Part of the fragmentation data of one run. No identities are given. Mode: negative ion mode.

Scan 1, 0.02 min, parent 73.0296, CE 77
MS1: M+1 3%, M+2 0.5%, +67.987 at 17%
{{73.0296, 999}}

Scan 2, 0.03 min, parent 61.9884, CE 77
{{45.9935, 76},{61.9885, 999}}

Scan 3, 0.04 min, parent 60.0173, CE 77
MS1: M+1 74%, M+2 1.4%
{{59.9854, 8},{60.0173, 999}}

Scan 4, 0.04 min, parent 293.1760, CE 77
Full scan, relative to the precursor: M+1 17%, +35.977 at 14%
{{71.0140, 47},{96.9601, 61},{192.1161, 77},{193.1598, 37},{220.1471, 529},{221.1549, 999},{236.1055, 609},{293.1794, 64}}

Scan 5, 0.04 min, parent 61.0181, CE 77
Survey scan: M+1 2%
{{60.9931, 11},{61.0182, 999}}

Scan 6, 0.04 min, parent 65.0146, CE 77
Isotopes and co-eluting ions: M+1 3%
{{64.0069, 30},{65.0146, 999}}

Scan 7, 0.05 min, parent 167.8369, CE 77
{{47.3864, 38},{49.5978, 39},{56.8642, 49},{63.0978, 38},{74.4528, 40},{132.4189, 46},{132.8682, 999},{133.6145, 42},{167.8369, 121}}

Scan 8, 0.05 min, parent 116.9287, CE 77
{{90.0096, 21},{99.9260, 369},{116.9287, 999}}

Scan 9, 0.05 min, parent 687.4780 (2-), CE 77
{{152.9967, 260},{227.0664, 71},{253.2180, 747},{254.2219, 132},{255.2332, 999},{256.2361, 97},{281.2491, 668},{282.2535, 139},{371.5045, 73},{704.6173, 87}}

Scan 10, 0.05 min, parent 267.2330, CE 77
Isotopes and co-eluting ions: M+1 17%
{{80.0260, 61},{211.0751, 64},{245.8759, 66},{246.9639, 72},{267.2335, 999}}

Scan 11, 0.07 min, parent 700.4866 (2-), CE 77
{{152.9971, 218},{164.9767, 91},{253.2174, 542},{255.2331, 487},{281.2485, 999},{310.0127, 99},{1012.7482, 102}}

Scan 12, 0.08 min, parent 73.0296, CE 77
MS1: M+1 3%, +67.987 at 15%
{{73.0296, 999}}

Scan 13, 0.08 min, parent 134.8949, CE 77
{{45.3073, 38},{47.7525, 33},{48.2230, 39},{99.9263, 86},{134.8949, 999}}

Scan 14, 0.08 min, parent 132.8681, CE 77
{{65.0149, 160},{92.0256, 50},{106.0411, 85},{132.8682, 999}}

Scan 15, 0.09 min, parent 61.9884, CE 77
{{45.9936, 73},{61.9885, 999}}

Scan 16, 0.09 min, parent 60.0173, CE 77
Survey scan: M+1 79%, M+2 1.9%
{{59.9855, 19},{60.0173, 999}}

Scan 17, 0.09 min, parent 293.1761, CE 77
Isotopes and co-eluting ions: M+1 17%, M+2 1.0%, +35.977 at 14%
{{71.0139, 62},{96.9600, 79},{192.1154, 88},{220.1471, 544},{221.1549, 999},{236.1057, 623},{274.8812, 34}}

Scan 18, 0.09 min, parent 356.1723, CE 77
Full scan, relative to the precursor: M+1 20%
{{52.8419, 999},{55.1870, 794},{57.3029, 761},{58.8000, 751},{77.1137, 739},{102.9109, 738},{105.8800, 648},{203.5746, 725},{241.5135, 803}}

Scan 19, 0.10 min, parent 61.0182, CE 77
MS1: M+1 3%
{{60.9933, 11},{61.0182, 999}}

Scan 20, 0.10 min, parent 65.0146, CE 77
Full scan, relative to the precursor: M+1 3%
{{64.0068, 20},{65.0147, 999}}

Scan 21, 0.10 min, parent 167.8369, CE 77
{{116.1231, 44},{132.8680, 999},{166.0301, 44},{167.8368, 148}}

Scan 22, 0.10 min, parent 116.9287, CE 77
{{47.1562, 17},{53.5458, 17},{55.7256, 17},{99.9260, 352},{110.3945, 24},{116.9287, 999}}

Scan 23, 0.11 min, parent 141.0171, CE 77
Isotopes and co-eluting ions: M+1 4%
{{59.0140, 999},{107.0868, 30}}

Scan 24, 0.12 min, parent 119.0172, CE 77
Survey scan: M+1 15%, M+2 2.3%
{{59.9674, 62},{60.9753, 133},{76.9702, 552},{93.9105, 25},{94.9807, 44},{101.0067, 89},{119.0172, 999}}

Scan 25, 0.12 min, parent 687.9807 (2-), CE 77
{{152.9964, 160},{245.9156, 45},{253.2173, 999},{254.2218, 55},{255.2330, 840},{256.2369, 129},{267.2333, 59},{271.8250, 42},{281.2478, 332},{282.2534, 72},{620.2259, 45}}

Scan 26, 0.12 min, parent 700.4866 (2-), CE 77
{{152.9970, 194},{253.2177, 561},{255.2333, 471},{281.2492, 999},{282.2499, 112},{336.4025, 94},{342.3712, 89}}

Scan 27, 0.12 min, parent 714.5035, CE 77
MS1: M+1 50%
{{78.9594, 258},{152.9959, 138},{213.8620, 67},{253.2175, 668},{255.2320, 145},{267.2295, 80},{281.2484, 999},{282.2515, 138}}

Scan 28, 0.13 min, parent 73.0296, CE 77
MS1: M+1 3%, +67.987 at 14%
{{45.9724, 5},{73.0296, 999}}

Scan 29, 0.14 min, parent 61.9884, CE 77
{{45.9935, 59},{61.9885, 999}}

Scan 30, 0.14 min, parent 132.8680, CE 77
{{65.0146, 153},{106.0414, 71},{132.8681, 999}}

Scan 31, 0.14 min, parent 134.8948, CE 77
{{53.9587, 38},{56.9111, 42},{95.0843, 57},{99.9262, 156},{134.8950, 999}}

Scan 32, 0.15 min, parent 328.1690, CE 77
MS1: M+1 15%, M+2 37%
{{52.1956, 941},{59.7859, 890},{61.3346, 909},{73.1233, 939},{106.2483, 990},{120.3760, 973},{154.1837, 871},{256.8966, 999}}

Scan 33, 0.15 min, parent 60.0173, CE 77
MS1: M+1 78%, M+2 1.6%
{{59.9854, 9},{60.0173, 999}}

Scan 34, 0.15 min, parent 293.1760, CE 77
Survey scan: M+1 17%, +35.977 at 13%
{{71.0140, 46},{96.9604, 64},{192.1151, 68},{220.1472, 572},{221.1549, 999},{236.1057, 548},{274.8808, 40},{293.1790, 48}}

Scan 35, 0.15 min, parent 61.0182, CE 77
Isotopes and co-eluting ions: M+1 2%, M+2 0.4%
{{60.9932, 11},{61.0182, 999}}

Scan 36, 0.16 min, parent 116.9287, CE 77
{{42.5875, 15},{94.8009, 28},{99.1034, 16},{99.9260, 387},{114.8126, 16},{116.9287, 999}}

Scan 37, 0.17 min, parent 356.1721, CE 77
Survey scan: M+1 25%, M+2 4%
{{57.0816, 999},{61.9887, 812},{137.1690, 846},{278.9216, 740}}

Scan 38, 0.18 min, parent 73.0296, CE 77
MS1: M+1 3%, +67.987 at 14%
{{73.0296, 999}}

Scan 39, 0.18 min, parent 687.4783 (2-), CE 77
{{152.9972, 223},{154.1712, 105},{253.2177, 709},{254.2218, 115},{255.2333, 999},{281.2490, 520},{282.2518, 141},{375.2711, 95},{417.7118, 92},{1178.4740, 96}}

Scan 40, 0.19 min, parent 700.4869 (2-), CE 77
{{152.9953, 168},{253.2171, 663},{255.2323, 475},{267.2339, 129},{268.3566, 99},{280.2567, 106},{281.2492, 999},{282.2523, 146},{362.9867, 104},{695.8670, 115},{997.0251, 110}}

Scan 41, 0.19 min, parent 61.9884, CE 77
{{45.9935, 85},{61.9885, 999}}

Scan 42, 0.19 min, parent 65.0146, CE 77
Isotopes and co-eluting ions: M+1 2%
{{64.0068, 24},{65.0146, 999},{65.0462, 10}}

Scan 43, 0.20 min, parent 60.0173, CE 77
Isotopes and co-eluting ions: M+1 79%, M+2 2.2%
{{59.9855, 15},{60.0173, 999}}

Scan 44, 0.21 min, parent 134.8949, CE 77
{{99.9262, 135},{134.8949, 999}}

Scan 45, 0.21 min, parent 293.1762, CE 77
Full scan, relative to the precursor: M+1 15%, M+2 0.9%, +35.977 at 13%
{{71.0140, 49},{96.9603, 56},{192.1153, 62},{220.1471, 502},{221.1549, 999},{236.1057, 670},{274.8814, 48},{293.1776, 86}}

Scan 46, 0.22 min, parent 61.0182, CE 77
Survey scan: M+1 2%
{{40.0095, 5},{61.0182, 999}}

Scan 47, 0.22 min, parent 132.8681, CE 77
{{65.0149, 93},{91.0309, 47},{106.0419, 64},{114.0529, 45},{132.8681, 999}}

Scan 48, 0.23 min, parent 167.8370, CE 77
{{57.9006, 34},{131.8770, 37},{132.8681, 999},{167.8372, 124}}

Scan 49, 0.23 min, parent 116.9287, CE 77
{{90.0097, 45},{99.9259, 335},{116.9287, 999}}

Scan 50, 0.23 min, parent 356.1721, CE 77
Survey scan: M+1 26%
{{56.5345, 714},{64.8366, 675},{88.3167, 597},{92.8520, 999},{131.2169, 673},{141.9229, 682},{261.9508, 715},{302.9978, 700}}

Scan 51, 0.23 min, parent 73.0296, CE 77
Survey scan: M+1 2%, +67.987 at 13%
{{73.0296, 999}}

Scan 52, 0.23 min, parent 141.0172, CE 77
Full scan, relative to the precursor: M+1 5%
{{50.9981, 33},{59.0139, 999},{59.0656, 30},{60.8428, 34},{110.3781, 31},{120.1981, 33},{136.4602, 32}}

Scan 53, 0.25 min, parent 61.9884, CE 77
{{45.9935, 79},{61.9885, 999}}

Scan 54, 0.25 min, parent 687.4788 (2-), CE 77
{{150.3721, 77},{152.9964, 239},{253.2171, 779},{254.2198, 98},{255.2331, 999},{281.2486, 571},{724.1365, 111}}

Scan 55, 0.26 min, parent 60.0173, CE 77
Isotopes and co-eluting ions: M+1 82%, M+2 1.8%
{{59.9855, 11},{60.0173, 999}}

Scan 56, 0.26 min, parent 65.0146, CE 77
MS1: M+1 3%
{{64.0068, 35},{65.0146, 999}}

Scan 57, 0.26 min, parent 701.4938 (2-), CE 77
{{152.9965, 138},{240.2712, 76},{253.2174, 267},{254.2206, 94},{255.2325, 784},{256.2385, 106},{281.2489, 999},{282.2518, 161},{378.7433, 80},{478.1698, 67},{732.4143, 70},{816.6774, 72},{918.6097, 80},{1045.8346, 76}}

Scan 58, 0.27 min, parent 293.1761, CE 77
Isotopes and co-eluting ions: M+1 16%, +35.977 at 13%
{{71.0140, 65},{96.9605, 57},{192.1156, 69},{220.1473, 512},{221.1550, 999},{236.1057, 667},{293.1780, 71}}

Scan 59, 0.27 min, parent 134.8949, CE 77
{{81.1137, 43},{99.9263, 135},{134.8949, 999}}

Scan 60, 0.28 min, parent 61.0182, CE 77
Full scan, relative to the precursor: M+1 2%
{{60.9932, 13},{61.0182, 999}}

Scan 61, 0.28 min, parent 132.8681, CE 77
{{54.0783, 40},{55.8996, 43},{65.0146, 56},{84.9778, 49},{106.0418, 92},{132.8682, 999}}

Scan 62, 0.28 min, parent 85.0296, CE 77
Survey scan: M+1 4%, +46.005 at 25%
{{63.5047, 197},{85.0297, 999}}

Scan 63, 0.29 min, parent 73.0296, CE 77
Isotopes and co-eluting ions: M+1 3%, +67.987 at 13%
{{72.9932, 6},{73.0297, 999}}

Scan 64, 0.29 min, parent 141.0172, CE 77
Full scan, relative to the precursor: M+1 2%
{{59.0140, 999}}

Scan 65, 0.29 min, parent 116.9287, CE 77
{{90.0098, 50},{99.9260, 379},{116.9287, 999}}

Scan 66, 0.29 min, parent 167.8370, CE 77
{{86.0352, 45},{132.8680, 999},{167.8373, 102}}

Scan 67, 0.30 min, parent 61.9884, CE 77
{{45.9935, 69},{61.9885, 999}}

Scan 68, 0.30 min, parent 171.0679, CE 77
{{115.9045, 317},{171.0687, 999}}

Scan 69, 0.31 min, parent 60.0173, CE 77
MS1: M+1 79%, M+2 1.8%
{{59.9855, 16},{60.0173, 999}}

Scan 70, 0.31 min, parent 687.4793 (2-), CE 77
{{152.9967, 265},{253.2171, 747},{254.2208, 127},{255.2329, 999},{281.2497, 580},{282.2507, 154},{1002.0361, 92},{1041.6711, 105}}

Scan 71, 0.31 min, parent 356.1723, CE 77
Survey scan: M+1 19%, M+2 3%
{{59.0140, 999},{264.9810, 727},{332.3973, 704},{334.4124, 900}}

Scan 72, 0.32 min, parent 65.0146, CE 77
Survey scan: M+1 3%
{{64.0068, 30},{65.0147, 999}}

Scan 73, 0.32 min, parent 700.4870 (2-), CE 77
{{152.9956, 167},{240.4159, 112},{253.2165, 691},{255.2328, 535},{281.2493, 999},{336.0468, 113},{374.8927, 119}}

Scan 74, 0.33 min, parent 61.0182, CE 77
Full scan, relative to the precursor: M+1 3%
{{60.9933, 11},{61.0182, 999}}

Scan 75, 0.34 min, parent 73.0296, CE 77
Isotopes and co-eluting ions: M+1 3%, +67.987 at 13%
{{73.0296, 999}}

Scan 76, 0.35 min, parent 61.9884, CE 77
{{45.9935, 79},{61.9885, 999}}

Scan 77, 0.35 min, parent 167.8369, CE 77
{{41.9247, 40},{65.0301, 44},{72.9092, 42},{84.9813, 36},{132.8680, 999}}

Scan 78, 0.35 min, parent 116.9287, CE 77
{{69.8875, 20},{90.0100, 113},{99.9260, 383},{116.9286, 999}}

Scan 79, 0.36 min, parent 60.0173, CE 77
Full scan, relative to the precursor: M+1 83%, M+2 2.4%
{{59.9854, 12},{60.0173, 999}}

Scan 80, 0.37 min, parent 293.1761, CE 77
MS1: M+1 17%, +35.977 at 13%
{{71.0142, 60},{96.9603, 75},{192.1153, 78},{220.1474, 534},{221.1550, 999},{236.1059, 597},{274.8805, 54},{293.1789, 81}}

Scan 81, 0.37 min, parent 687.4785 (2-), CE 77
{{152.9958, 183},{174.3018, 89},{197.9653, 97},{206.8250, 95},{214.2981, 105},{219.2527, 105},{253.2192, 566},{254.2200, 179},{255.2330, 999},{256.2361, 150},{281.2489, 813},{790.7290, 98}}

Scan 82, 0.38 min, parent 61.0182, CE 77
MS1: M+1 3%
{{60.9932, 9},{61.0182, 999}}

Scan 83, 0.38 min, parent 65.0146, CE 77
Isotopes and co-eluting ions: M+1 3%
{{56.9685, 8},{65.0147, 999}}

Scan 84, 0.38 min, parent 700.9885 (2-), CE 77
{{152.2986, 86},{152.9068, 75},{152.9959, 311},{253.2170, 519},{255.2326, 470},{267.2346, 106},{281.2486, 999},{282.2513, 138},{412.6222, 110},{476.1953, 87},{1143.3932, 92}}

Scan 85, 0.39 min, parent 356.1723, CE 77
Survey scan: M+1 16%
{{84.8030, 871},{87.9799, 889},{124.6685, 999},{260.5480, 950},{344.7831, 982},{345.4925, 811}}

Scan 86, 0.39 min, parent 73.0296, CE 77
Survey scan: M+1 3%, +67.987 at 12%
{{73.0296, 999}}

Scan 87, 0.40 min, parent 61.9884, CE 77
{{45.9935, 63},{61.9885, 999}}

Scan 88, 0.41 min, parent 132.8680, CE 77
{{55.9022, 45},{65.0146, 127},{106.0414, 96},{132.8681, 999}}

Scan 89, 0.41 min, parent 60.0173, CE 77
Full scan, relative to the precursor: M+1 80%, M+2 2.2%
{{59.0140, 5},{59.9855, 7},{60.0173, 999}}

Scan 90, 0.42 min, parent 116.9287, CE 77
{{71.0507, 21},{90.0095, 19},{99.9261, 398},{100.1210, 22},{116.9287, 999}}

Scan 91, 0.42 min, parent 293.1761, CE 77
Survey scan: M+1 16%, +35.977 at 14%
{{71.0142, 52},{96.9602, 77},{192.1160, 69},{220.1472, 569},{221.1550, 999},{236.1056, 549},{274.8804, 33},{293.1790, 72}}

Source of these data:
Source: Escherichia coli
Mass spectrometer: Thermo Orbitrap Exploris 240
Sample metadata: strain: clinical isolate; material: bacterial cell pellet; time: 0 h; dose: 4x MIC
Study: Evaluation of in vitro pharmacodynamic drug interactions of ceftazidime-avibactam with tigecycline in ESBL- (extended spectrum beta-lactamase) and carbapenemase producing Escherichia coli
